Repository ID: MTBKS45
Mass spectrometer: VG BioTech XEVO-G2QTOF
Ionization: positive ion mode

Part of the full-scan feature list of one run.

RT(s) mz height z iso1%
184 259.119 2.8e2 - -
184 773.224 2.8e2 - -
184 249.088 4.9e2 - -
184 239.049 4.4e2 - -
184 279.096 3.5e2 - -
184 498.173 3.4e2 - -
184 407.069 4.3e2 - -
186 209.061 2.9e2 - -
186 414.168 3.4e2 - -
187 414.162 2.8e2 - -
187 612.160 3.7e2 - -
187 903.271 3.4e2 - -
187 252.112 3.3e2 - -
187 128.951 3.6e2 - -
187 202.133 2.8e2 - -
188 182.985 2.8e2 - -
188 903.280 4.2e2 - -
188 208.061 3.8e2 - -
188 175.120 2.8e2 - -
188 202.127 3.0e2 - -
189 111.020 6.1e2 - -
189 158.001 3.2e2 - -
189 339.114 3.1e2 - -
190 339.119 3.6e2 - -
190 111.018 4.6e2 - -
191 369.120 2.8e2 - -
191 130.966 4.5e2 - -
192 130.159 4.0e2 - -
192 141.959 3.6e2 - -
193 199.988 3.2e2 - -
193 182.986 3.1e2 - -
194 422.142 4.3e2 - -
194 141.954 3.1e2 - -
195 648.074 3.7e2 - -
195 141.959 4.4e2 - -
195 744.244 2.7e2 - -
195 182.984 3.3e2 - -
195 435.119 3.5e2 - -
195 649.082 2.8e2 - -
195 779.176 4.5e2 - -
195 287.056 3.1e2 - -
196 354.143 3.8e2 - -
196 422.137 3.8e2 - -
196 354.133 4.4e2 - -
196 391.093 3.4e2 - -
196 129.065 3.1e2 - -
196 597.176 3.2e2 - -
196 262.071 3.2e2 - -
196 648.082 3.6e2 - -
197 440.145 2.8e2 - -
197 381.221 3.6e2 - -
197 743.220 4.8e2 - -
197 130.966 4.6e2 - -
198 112.019 3.1e2 - -
198 773.203 2.9e2 1 42
198 773.236 2.9e2 - -
198 158.007 3.1e2 - -
198 174.113 6.5e2 - -
198 128.951 3.6e2 - -
199 128.106 4.8e2 - -
199 112.017 3.8e2 - -
199 353.135 3.9e2 - -
199 175.120 3.0e2 - -
199 369.122 6.3e2 - -
199 158.003 4.5e2 - -
200 199.987 2.9e2 - -
200 369.114 4.9e2 - -
200 159.964 3.2e2 - -
200 110.020 6.8e2 - -
200 186.958 4.9e2 - -
200 141.959 4.6e2 - -
200 775.234 3.1e2 - -
200 433.115 2.9e2 - -
201 741.229 4.4e2 - -
201 595.174 4.0e2 - -
201 171.150 3.0e2 - -
201 312.106 3.9e2 - -
201 426.098 3.2e2 - -
201 665.120 3.9e2 - -
201 549.188 2.8e2 - -
201 312.111 3.9e2 - -
202 441.044 6.7e2 1 31
202 426.082 3.5e2 - -
202 795.221 2.9e2 - -
202 800.208 2.9e2 - -
202 608.647 2.9e2 - -
202 449.111 2.9e2 - -
202 414.085 4.2e2 - -
202 325.114 3.6e2 - -
202 827.166 3.5e2 - -
202 790.279 5.1e2 1 62
202 409.116 4.1e2 - -
202 595.164 5.2e2 - -
202 409.108 4.8e2 - -
202 141.958 6.0e2 - -
202 607.651 4.6e2 2 94
202 415.092 4.5e2 - -
202 171.152 2.7e2 - -
202 369.118 4.4e2 - -
202 795.235 3.3e2 - -
